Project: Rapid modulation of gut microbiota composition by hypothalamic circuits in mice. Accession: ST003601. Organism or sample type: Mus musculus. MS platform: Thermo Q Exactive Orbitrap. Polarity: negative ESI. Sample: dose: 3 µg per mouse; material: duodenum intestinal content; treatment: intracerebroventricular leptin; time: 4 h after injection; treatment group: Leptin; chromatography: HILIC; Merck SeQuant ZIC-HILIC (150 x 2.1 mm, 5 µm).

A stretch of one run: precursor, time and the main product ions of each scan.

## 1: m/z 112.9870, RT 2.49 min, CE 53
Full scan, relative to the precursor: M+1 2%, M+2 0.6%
# dominant
68.9959
# trace
112.9871

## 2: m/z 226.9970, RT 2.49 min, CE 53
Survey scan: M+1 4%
# dominant
91.9889
# major
71.0141 75.6878 81.8442 81.8605 120.2314 135.3069
# minor
50.0560 52.4969 128.3716

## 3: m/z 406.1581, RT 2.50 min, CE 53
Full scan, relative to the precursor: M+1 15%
# dominant
61.9883
# minor
87.0571 88.0409 91.9881 91.9941 115.0894 129.0686 343.1648
# trace
54.9693 79.9577 159.0793 389.3733

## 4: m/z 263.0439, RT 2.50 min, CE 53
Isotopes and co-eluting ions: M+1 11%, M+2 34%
# dominant
91.9931
# major
59.0340 61.5892 80.1239 108.2869 126.5909 237.2639

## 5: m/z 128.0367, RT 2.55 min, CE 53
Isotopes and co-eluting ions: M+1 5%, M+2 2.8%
# dominant
128.0366
# major
91.9916 101.0076
# minor
57.9758

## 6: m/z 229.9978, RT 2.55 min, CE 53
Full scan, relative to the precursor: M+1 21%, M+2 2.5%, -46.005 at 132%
# dominant
68.9958
# major
69.9992
# minor
112.9873 113.9904 182.9899 183.9940
# trace
62.9254

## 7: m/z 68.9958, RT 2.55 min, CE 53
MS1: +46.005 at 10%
# dominant
50.0678 60.1625 60.8754 66.9418

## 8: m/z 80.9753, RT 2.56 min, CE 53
# dominant
60.1470 60.9538 70.9761

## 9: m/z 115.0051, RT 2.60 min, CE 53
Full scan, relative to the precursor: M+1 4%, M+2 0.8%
# dominant
73.0297
# minor
99.0099
# trace
55.0186 99.9268

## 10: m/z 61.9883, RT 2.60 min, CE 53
# dominant
61.9884

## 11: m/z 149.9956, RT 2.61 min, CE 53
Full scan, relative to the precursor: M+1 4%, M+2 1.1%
# dominant
106.0063 149.9959
# major
91.9892 91.9940

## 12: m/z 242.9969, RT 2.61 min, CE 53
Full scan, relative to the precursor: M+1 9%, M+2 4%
# dominant
119.0518
# minor
93.0355 163.0414
# trace
79.9580 91.0564 91.9915 96.9614 117.0361 242.9972

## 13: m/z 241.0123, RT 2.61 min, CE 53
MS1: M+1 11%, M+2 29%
# dominant
91.9894 112.9898 142.9999
# major
59.0138 68.0614 72.9933 83.0149 99.0100

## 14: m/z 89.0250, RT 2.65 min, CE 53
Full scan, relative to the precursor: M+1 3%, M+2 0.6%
# dominant
89.0251
# trace
71.0140 87.0095

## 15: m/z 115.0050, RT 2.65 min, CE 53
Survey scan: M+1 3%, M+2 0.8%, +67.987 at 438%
# dominant
71.0140
# minor
54.6397 60.7941 68.6205 91.9892 109.2795 111.5216 115.0050

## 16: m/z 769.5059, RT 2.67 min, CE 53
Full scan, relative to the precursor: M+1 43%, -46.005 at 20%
# dominant
78.9596 279.2328 769.5071
# major
91.9900
# minor
84.8836 91.9955 201.1786 451.9857 538.1037 544.0468 741.1570

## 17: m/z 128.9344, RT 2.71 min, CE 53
# dominant
84.9437
# minor
59.6497 60.8763 64.7658 75.9967 81.7407 88.5827 91.6194 96.2806

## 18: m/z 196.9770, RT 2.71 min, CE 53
# dominant
80.9658 91.9893 96.9615 99.0101 162.9622 196.9775

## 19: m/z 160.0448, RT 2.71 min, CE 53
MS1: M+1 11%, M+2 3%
# dominant
74.0250 77.5096 88.8272 95.7985 125.5405
# major
50.5226 51.0319 108.1351

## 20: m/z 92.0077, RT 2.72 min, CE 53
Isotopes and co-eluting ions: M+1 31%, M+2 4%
# dominant
64.1572 67.8883 81.1367 81.4638 87.1669

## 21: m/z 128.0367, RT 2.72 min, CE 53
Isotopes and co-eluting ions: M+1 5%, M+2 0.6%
# dominant
84.9438
# minor
60.0083 99.9265 123.1393

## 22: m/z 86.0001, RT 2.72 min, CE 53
# dominant
86.0002
# minor
53.3576 59.7860 62.7464 66.5887

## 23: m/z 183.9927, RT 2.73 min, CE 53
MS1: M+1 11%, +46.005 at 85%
# dominant
68.9959
# major
69.9992
# minor
60.0533 112.9870 113.9905 123.9180

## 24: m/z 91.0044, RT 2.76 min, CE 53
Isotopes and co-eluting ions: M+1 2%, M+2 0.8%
# dominant
52.3629 76.8367 80.5084 80.6044

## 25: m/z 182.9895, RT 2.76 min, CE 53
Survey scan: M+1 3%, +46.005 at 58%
# dominant
68.9959
# major
112.9871

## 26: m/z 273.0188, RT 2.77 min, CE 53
# dominant
133.0309 134.0387 178.0282
# major
68.9959 193.0515
# minor
79.9578 89.0251 91.9932 96.9611 112.9873 137.0258 149.0619
# trace
91.9887 106.0433

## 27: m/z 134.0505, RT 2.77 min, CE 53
# dominant
134.0504
# major
66.8818 68.7599 108.9419

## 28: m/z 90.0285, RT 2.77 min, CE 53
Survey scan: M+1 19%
# dominant
90.0283
# minor
55.0792 68.5914 86.9996

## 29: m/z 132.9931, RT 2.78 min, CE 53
# dominant
68.9958
# minor
67.2731 74.5347 112.8346 112.9870 126.3706

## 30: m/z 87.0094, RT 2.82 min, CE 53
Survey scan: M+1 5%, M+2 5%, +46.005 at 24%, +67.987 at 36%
# dominant
87.0095
# major
53.2354 56.5701 59.6528 70.4044

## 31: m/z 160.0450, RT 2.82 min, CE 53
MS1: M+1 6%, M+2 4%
# dominant
64.1819 91.9904 93.7066
# major
53.3353 62.2066 74.3769 117.4623

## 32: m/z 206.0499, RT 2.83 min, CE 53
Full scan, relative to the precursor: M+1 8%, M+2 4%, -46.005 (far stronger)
# dominant
160.0452
# minor
91.9896 127.8597 195.0910

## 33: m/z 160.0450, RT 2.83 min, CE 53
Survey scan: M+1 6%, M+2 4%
# dominant
91.9906
# minor
52.2098 61.8726 66.9513 76.6799 88.1925

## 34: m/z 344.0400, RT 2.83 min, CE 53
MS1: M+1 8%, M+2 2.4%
# dominant
68.9958
# minor
112.9870 138.9106 151.8950 160.0455

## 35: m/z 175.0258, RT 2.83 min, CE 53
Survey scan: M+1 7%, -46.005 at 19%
# dominant
86.0015
# major
60.9209 66.0145 91.9924

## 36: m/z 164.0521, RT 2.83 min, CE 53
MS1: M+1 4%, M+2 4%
# dominant
128.0371
# minor
53.9176 91.9916 124.7014 131.6126 142.3905 144.4200

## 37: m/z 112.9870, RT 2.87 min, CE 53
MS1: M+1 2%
# dominant
68.9958
# trace
91.9896 112.9871

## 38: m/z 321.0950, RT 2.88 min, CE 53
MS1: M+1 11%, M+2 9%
# dominant
79.9578 160.0452
# major
60.0807 63.8910 91.9924 100.0960 148.9674

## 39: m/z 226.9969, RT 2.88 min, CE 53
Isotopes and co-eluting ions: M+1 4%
# dominant
55.0566 59.0136 71.0140 91.9888 112.9896 168.8369 183.8539
# major
53.9667 123.0072

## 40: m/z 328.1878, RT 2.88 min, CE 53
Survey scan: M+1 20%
# dominant
74.0250 328.1892
# major
113.0370 169.1367 259.1988
# minor
53.9108 68.0998 70.1035

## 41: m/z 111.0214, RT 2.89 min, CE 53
# dominant
79.9578
# minor
80.9659 91.9921 95.9532 111.0218
# trace
74.8792

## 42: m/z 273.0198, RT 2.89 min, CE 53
# dominant
68.9959 134.0384
# major
89.0252 133.0310
# minor
57.9109 62.0120 91.9881 91.9930 112.9869 157.9727 178.0287 193.0517

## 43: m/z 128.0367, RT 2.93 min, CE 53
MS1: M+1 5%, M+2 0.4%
# dominant
128.0368
# trace
56.9802 59.0446 74.0759 82.0302 84.0465 118.8686

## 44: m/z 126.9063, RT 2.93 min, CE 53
# dominant
126.9065
# minor
82.9465
# trace
59.0137 80.9073 91.9924

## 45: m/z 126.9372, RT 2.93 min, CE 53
# dominant
82.9466
# minor
57.9036 59.9392 91.9917

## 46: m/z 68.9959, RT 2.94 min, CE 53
# dominant
54.1459 57.4081 65.1959

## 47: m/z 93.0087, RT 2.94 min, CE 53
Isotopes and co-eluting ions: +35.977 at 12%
# dominant
65.0146 93.0102
# major
64.0069
# minor
53.6850 60.4459 63.8140 64.4503 64.6018

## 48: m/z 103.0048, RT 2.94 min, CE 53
# dominant
59.0139
# minor
68.8997 73.9820

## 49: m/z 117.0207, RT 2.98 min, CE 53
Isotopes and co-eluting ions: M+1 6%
# dominant
73.0297
# minor
99.0097 117.0210
# trace
52.9476 52.9734 60.9952

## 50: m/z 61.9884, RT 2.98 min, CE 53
# dominant
61.9883

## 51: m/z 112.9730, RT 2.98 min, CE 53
# dominant
68.9958
# minor
81.9537 112.9733
# trace
81.9621 97.9491

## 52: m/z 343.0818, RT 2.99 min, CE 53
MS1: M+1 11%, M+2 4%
# dominant
79.9579 110.9772
# minor
80.9657 91.9905 95.9532 126.9063 297.0737
# trace
68.0835 97.8623 122.1036

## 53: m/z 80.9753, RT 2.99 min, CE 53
# dominant
67.7216

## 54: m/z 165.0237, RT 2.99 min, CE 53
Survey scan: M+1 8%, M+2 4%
# dominant
80.9657
# minor
51.9308 58.9775 79.9578 91.9934 148.9914

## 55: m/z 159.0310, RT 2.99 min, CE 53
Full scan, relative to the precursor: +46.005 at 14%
# dominant
57.0346 91.9890 91.9949
# major
65.9096 98.0175 131.0777 135.0705

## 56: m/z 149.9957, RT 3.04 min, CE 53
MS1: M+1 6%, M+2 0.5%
# dominant
106.0063 149.9960
# major
61.8192 115.3937 144.5011
# minor
52.6437

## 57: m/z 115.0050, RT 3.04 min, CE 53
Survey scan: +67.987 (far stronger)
# dominant
71.0139 91.9921
# major
64.0696 99.0354

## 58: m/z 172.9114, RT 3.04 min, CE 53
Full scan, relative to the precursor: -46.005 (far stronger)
# dominant
126.9066
# major
91.9914
# minor
54.3896 57.2675 58.3286 63.6700 67.5404 82.5557 112.9273 146.7620

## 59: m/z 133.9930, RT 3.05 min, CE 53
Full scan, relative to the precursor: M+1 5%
# dominant
80.9656
# major
79.9576
# minor
78.9901

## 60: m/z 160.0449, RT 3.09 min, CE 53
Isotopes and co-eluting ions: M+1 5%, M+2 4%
# dominant
125.4764 143.9258

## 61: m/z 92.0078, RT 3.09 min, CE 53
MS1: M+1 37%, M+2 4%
# dominant
55.2359 66.2911 67.2078 82.5003

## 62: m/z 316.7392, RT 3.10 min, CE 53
# dominant
126.9065
# minor
94.8651 97.1951 109.4823 110.1964 113.5536 131.9147 163.4945

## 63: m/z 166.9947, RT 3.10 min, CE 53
# dominant
91.9909
# major
68.9959
# minor
57.3543 66.7725 82.1379 126.7136

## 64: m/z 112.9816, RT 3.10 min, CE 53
# dominant
68.9959
# major
81.9537
# trace
79.9580 81.9624 82.9614 97.9494 112.9814

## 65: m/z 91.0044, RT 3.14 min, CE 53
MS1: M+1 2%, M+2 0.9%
# dominant
69.5832 70.7161 74.4200 80.0061

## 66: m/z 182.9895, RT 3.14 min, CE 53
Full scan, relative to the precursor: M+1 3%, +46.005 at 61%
# dominant
68.9959
# minor
112.9872

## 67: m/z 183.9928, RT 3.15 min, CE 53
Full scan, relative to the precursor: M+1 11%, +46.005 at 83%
# dominant
68.9959
# major
69.9993
# minor
112.9871 113.9904 121.9889 150.0925 152.8564
# trace
97.0345

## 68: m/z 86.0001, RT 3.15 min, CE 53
# dominant
86.0002

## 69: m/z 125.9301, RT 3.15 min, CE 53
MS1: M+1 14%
# dominant
53.7443 61.9819 62.6365 66.1465 85.7743 91.9926 96.6958 120.3837 125.9302

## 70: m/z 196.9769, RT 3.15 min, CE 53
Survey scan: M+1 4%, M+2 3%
# dominant
60.0171 96.9612
# major
59.0139 59.0235 72.0188 156.0854

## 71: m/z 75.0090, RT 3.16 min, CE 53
# dominant
75.0091
# minor
70.3726

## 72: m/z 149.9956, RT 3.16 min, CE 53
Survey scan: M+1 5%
# dominant
58.7790 91.9919 138.4332
# major
54.8364 56.7514 67.5866

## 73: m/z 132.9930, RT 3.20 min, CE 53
# dominant
68.9958
# minor
68.9474 112.9868

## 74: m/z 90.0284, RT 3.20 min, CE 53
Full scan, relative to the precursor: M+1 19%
# dominant
90.0286
# major
86.6218
# minor
52.6832 57.0203 60.2462 61.3464 77.1708 78.9114 81.5790

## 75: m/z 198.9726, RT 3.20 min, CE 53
# dominant
59.0138 82.9615 198.9736
# major
76.0652 98.9569 99.0097 143.9214
# minor
90.0007 117.0205

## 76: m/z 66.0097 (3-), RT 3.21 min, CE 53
# dominant
66.0098
# trace
50.9821 52.9654 70.2075 82.9497 83.4459 88.1883 91.9892 96.0601 137.1610 161.8023 190.6111

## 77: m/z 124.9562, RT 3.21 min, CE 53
# dominant
96.9609
# minor
53.0812 53.6608 66.6361 69.2481 96.2393

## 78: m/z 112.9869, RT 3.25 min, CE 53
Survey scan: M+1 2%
# dominant
68.9958
# trace
81.9536 91.9891 112.9875

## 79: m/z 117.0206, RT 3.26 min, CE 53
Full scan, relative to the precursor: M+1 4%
# dominant
72.9934 75.0091 91.9937
# major
56.9253 73.0302 91.9877

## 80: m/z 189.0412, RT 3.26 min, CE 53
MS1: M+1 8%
# dominant
91.9911 129.0214
# major
68.9986 86.0021 99.0100 115.9227 174.0194 189.0420
# minor
129.0935 140.1781 158.8506 171.9031

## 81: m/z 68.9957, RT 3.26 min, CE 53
# dominant
53.2855 55.8345

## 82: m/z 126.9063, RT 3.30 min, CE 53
# dominant
126.9065
# minor
82.9466
# trace
59.0138 70.9167 87.0262

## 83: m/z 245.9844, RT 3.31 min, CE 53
# dominant
61.9883
# minor
91.9927
# trace
68.9958 188.9846

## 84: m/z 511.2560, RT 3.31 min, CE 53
# dominant
79.9578 511.2554
# minor
80.9656 106.9822
# trace
80.9573 91.9934 93.9737 107.9857 124.0089

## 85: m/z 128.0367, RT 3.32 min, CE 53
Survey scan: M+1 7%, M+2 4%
# dominant
128.0367
# minor
91.9932 92.9963 122.8949

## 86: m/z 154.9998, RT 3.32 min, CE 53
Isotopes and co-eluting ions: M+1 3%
# dominant
55.0188
# major
155.0002
# minor
83.0145 91.9926

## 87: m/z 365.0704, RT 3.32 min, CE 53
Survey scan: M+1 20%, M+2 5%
# dominant
79.9578 241.1241
# major
121.0309 267.1012 365.0707
# minor
91.9888 91.9943 96.9610 106.0436 147.0471 149.0621 160.0541 285.1133 352.0427

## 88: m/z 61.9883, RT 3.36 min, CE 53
# dominant
61.9883

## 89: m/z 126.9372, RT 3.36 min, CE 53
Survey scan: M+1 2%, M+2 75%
# dominant
82.9466
# minor
91.9921
# trace
59.0138 72.0763 126.9373

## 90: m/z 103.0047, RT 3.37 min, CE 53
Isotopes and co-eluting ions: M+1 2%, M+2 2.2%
# dominant
59.0137
# major
61.9883
# minor
103.0050
# trace
80.8711

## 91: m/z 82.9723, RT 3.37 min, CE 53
# dominant
72.5243
